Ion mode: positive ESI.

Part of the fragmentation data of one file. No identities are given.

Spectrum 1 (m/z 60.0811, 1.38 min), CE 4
57.3889/100

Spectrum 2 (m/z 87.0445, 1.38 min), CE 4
87.0437/100 87.2493/3

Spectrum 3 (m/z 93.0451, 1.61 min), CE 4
93.0415/100

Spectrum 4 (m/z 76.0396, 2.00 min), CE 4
67.9493/100

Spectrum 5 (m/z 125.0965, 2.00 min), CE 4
125.0986/100 109.0276/91 86.0969/62 90.0530/61 83.0603/46 107.0503/46 78.0325/45 119.0544/41 107.0888/38 113.0599/38 55.0492/32 78.9412/32 83.0859/30 91.0551/30 69.0346/29 69.0667/29 76.0426/29 83.0497/28 81.0694/26 103.0704/26 89.0678/25

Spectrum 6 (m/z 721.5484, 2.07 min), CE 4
579.5260/100 580.5296/27 578.5219/22 577.5198/11 581.5267/3 721.5485/2

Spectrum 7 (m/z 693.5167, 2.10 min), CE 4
551.4946/100 549.4882/31 550.4927/29 552.4985/28 690.5068/6 577.5219/5 575.5019/5 553.4996/3 691.5113/3 547.4750/3 95.0851/2 693.5174/2 81.0695/2 109.1011/2 576.5084/2

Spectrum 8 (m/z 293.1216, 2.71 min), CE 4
101.0406/100 157.0677/41 171.0643/40 145.0479/35 127.0559/32 100.0439/17 201.0763/16 144.0513/10 137.0458/9 156.0706/8 131.0518/7 115.0367/6 114.0425/6 225.0806/6 170.0662/6 200.1459/6 98.0986/6 57.0356/5 119.0514/5 126.0611/5 158.0671/5 200.0815/5 122.0534/4 221.0689/4 93.0549/4 195.0634/4 118.0828/4 117.0194/4 128.0667/4 227.0765/3 141.0528/3 172.0696/3 156.1405/3 182.0674/3 199.0695/3 113.0437/3

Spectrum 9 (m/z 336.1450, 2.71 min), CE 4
227.0708/100 226.0747/57 197.0599/29 301.1080/22 196.0650/21 145.0480/19 171.0637/18 201.0738/14 300.1119/13 228.0729/9 101.0400/8 144.0506/7 170.0680/6 336.1438/4 200.0790/4 115.0373/4 118.0680/4 302.1139/3 114.0424/3 141.0534/3 229.0745/2 100.0472/2 200.1512/2

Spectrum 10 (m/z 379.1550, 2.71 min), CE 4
227.0717/100 226.0752/71 326.1078/62 327.1023/39 296.0977/35 196.0633/33 297.0923/29 271.0793/28 197.0591/22 214.0546/21 325.1086/15 270.0818/15 215.0516/14 240.0717/14 241.0686/13 295.1014/12 83.0496/11 267.0854/10 225.0749/8 89.0617/8 269.0771/8 239.0716/7 170.0456/7 266.0881/7 228.0695/6 379.1591/6 328.1144/6 123.0816/5 158.0262/5 243.0586/5 200.1489/5 329.0882/5 101.0417/5 144.0543/4 162.0725/4 195.1297/4

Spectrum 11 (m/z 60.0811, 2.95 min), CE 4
60.0787/100

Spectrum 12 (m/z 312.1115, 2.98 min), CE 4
136.0619/100 137.0652/10 312.1101/4

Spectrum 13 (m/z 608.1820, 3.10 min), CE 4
175.0387/100 351.0717/94 333.0612/30 187.0400/27 411.0916/23 159.0437/20 352.0755/16 176.0458/15 305.0645/13 235.0600/9 334.0598/5 355.0709/5 215.0354/5 193.0535/5 369.0811/5 287.0525/5 133.0671/4 161.0599/4 353.0761/4 279.0876/3 160.0509/3 412.0938/3 177.0466/3 315.0428/3 413.1013/3 266.9939/2 221.0805/2 273.0348/2 131.0486/2 188.0371/2

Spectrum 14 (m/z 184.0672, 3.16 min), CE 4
148.0397/100 125.0016/58 166.0509/54 86.0967/33 98.9841/15 88.0240/11 138.0567/10 149.0422/9 167.0554/8 87.0999/8 92.0489/7 99.9689/6 83.0845/6 140.1453/5 114.0600/5 123.0782/4 101.0767/3 137.0716/3 72.0830/3 120.0445/3 86.0290/3 100.0385/3 143.9555/3 84.0432/3 113.0618/3 121.0666/3 125.0953/3 60.0820/2 98.9591/2 124.0759/2 110.0575/2 98.1027/2 65.0381/2 85.0665/2 150.0938/2

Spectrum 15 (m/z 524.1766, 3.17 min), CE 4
330.0976/100 331.1004/21 271.0606/16 288.0870/9 362.1240/8 136.0778/6 203.1232/5 295.1646/5 492.1526/3 300.1363/3 231.1161/3 152.0716/2 272.0655/2 289.0874/2

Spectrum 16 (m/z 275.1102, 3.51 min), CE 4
275.1101/100 201.0476/85 149.0253/25 173.0505/8 144.0831/5 253.1502/4 260.0725/4 115.0796/4 73.0274/4 115.0392/4 100.0411/4 83.0499/4 166.1451/3 177.1123/3 163.0770/3 157.0499/3 93.0708/3 101.0647/3 154.0859/3 95.0836/3 139.0056/3 214.1087/2 85.0280/2 113.0572/2 159.0914/2 96.0564/2 127.0548/2 158.0555/2 129.0497/2 201.1188/2 228.0849/2 256.1841/2 76.0391/2 109.0644/2 155.1120/2 190.0532/2

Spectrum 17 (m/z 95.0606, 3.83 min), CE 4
95.0623/100 54.0355/14 67.0397/12

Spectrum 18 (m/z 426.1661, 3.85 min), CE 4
127.0626/100 110.0358/50 259.1030/43 168.0688/26 242.0771/19 184.0731/7 128.0630/5 260.1021/5 188.0493/5 133.0500/4 104.1100/3 111.0373/3 169.0729/2 224.0685/2 86.0972/2 223.0810/2

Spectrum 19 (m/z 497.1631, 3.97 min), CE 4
497.1633/100 317.0853/7 137.0459/2 365.1250/2 202.0621/2 203.0672/1 120.0804/1 283.1829/1 89.0590/1 318.0925/1 229.1499/1 133.0851/1 471.2005/1 116.0686/1 254.0901/1 166.0840/1 228.0921/1 168.0748/1

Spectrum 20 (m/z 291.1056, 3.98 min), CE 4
291.1041/100 159.0271/27 129.0509/11 101.0602/5 157.0489/4 86.0994/2 133.1056/2 284.1622/2 135.1258/2 160.1333/2 81.0673/2 108.0754/2 133.0843/1 249.0515/1 109.1024/1 217.0408/1 276.1016/1 197.1481/1 165.0585/1 57.0661/1 153.8484/1 188.0351/1 91.0548/1 200.0364/1 225.9619/1 166.0865/1 200.1203/1 207.9707/1 229.1326/1 283.2172/1 202.9561/1 97.0295/1 73.0335/1 104.9975/1 203.0694/1 207.0713/1

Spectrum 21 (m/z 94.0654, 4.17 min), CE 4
94.0663/100 68.8696/31

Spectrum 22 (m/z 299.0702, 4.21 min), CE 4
168.0695/100 152.0723/43 150.0563/25 271.0744/14 176.0922/9 134.0604/8 219.0771/7 299.0688/6 169.0732/6 170.0672/6 123.0127/5 153.0735/5 151.0605/5 140.0719/5 227.0841/4 237.0867/4 175.0860/4 86.0980/3 220.0844/3 149.0746/3

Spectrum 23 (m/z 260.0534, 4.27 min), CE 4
260.0538/100 122.0586/28 244.0796/27 109.0523/18 96.0493/16 130.0751/15 116.0724/14 214.2177/14 151.0531/14 241.1578/14 107.0851/13 155.1059/13 95.0838/12 68.9560/12 83.0478/12 170.0845/10 178.0671/10 157.0661/9 242.0451/9 153.0383/9 83.0868/8 86.0981/8 120.0889/8 123.0841/8 189.0524/7 57.0714/7 158.1212/7 227.1130/7 118.0848/7 243.0778/7 59.0472/7 79.0522/7 187.1451/7 243.1064/7 58.0628/6 124.0832/6

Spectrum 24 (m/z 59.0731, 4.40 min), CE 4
53.2103/100

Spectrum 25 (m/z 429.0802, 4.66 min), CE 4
429.0810/100 413.1007/4 328.1542/3 380.0770/3 86.0959/2 183.1602/2 355.0654/2 311.1848/2 89.0647/2 206.1122/2 184.0742/2 258.1132/2 350.1025/2 145.0432/2 263.0971/2 96.0455/2 211.0594/2 248.0711/2 249.0550/2 266.1383/2 264.0731/1 120.0693/1 121.1032/1 193.0507/1 316.0683/1 353.2191/1 98.9847/1 240.1163/1 241.0781/1 168.0681/1 268.1145/1 117.0682/1 125.0031/1 139.0584/1 363.0714/1 250.1516/1

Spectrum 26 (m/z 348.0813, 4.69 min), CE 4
234.0025/100 285.0854/55 169.9983/44 235.9974/35 287.0803/23 171.9936/18 188.0096/18 348.0807/11 171.0015/9 283.0702/9 190.0080/7 286.0884/6 288.0847/5 237.0011/4 235.0032/4 240.0646/3 172.9991/3 175.0193/3 267.0719/3 85.0759/3 126.9903/2 189.0151/2 201.0238/2 284.0656/2

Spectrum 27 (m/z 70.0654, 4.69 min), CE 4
70.0659/100 68.0928/23 55.0265/22 52.7312/19 60.9782/15 63.8564/14 54.4301/13 54.8809/13 66.5023/13 50.0422/13

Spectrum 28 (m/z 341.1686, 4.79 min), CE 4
182.0803/100 183.0833/8 341.1691/6 184.0758/5

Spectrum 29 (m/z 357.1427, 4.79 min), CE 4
198.0532/100 199.0559/12 200.0520/10

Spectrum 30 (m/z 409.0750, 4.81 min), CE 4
193.0504/100 147.0446/76 175.0390/73 211.0606/57 409.0761/22 194.0550/18 119.0487/18 123.0460/16 176.0436/10 165.0532/9 233.0381/5 148.0497/4 95.0494/4 137.0885/4 150.0626/3 131.0524/3 149.0731/3 177.0431/3 195.1230/3 212.0628/3 97.0270/3 85.0268/3 185.0471/3 97.0636/3 176.0233/2 93.0715/2 145.0491/2 201.0444/2 373.1157/2 149.0557/2
